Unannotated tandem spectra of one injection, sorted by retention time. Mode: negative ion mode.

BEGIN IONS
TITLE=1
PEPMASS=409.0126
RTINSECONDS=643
407.2665 100
391.2477 71
390.2597 63
392.2577 54
END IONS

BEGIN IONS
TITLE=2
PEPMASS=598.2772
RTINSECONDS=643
533.3559 100
534.3568 47
535.3525 19
536.3546 11
299.2028 7
241.2145 5
END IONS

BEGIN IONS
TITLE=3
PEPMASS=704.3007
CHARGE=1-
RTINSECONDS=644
642.5800 100
312.2910 56
643.5741 37
642.5541 19
641.5663 13
683.2444 12
644.5819 12
313.2961 10
565.3011 9
641.5793 8
312.1134 6
509.2604 6
387.2826 5
280.2268 5
406.3260 5
END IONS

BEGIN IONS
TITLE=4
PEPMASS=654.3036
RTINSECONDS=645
162.9835 100
112.9860 78
118.9931 67
312.2919 47
313.2917 14
255.2367 9
126.9035 8
171.1029 8
195.0256 8
239.0140 6
124.9229 6
323.2981 6
END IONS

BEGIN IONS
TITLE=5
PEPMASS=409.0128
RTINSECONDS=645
389.2561 100
END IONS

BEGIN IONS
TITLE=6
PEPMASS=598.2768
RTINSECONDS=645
533.3544 100
534.3572 63
535.3514 24
451.9818 10
534.3292 8
269.2466 6
282.9801 6
END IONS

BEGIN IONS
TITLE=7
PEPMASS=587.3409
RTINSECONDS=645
533.3577 100
112.9852 55
534.3583 34
255.2352 29
535.3471 27
126.9047 18
532.3753 14
END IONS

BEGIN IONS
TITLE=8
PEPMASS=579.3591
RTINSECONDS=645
533.3599 100
547.3651 63
END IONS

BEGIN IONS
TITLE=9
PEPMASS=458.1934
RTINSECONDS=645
458.1928 100
169.0835 20
END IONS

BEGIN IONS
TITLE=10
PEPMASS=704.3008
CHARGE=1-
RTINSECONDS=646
642.5778 100
312.2920 86
643.5753 42
641.5703 33
644.5813 16
313.2923 10
588.2504 8
250.7506 6
646.4950 6
254.9862 5
313.2850 5
314.2946 5
342.9954 5
657.4204 5
211.0035 5
END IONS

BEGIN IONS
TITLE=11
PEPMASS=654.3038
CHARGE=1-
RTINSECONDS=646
162.9830 100
118.9923 54
312.2913 37
313.2949 7
112.9851 5
163.9849 3
155.0140 3
314.3048 2
534.2885 2
352.2887 2
195.0221 2
291.9836 2
END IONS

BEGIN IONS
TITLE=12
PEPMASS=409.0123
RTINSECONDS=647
390.2634 100
389.2562 91
407.2667 69
193.1682 54
391.2495 51
389.2386 43
END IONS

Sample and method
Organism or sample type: Asparagopsis taxiformis
Instrument: Bruker timsTOF
Study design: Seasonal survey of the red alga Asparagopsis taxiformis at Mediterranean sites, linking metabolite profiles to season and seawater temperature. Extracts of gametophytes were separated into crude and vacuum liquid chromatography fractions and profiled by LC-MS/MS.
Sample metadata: material: gametophyte thalli; sampling year: 2023; time: Spring; month: 4; temp: 22
Dataset: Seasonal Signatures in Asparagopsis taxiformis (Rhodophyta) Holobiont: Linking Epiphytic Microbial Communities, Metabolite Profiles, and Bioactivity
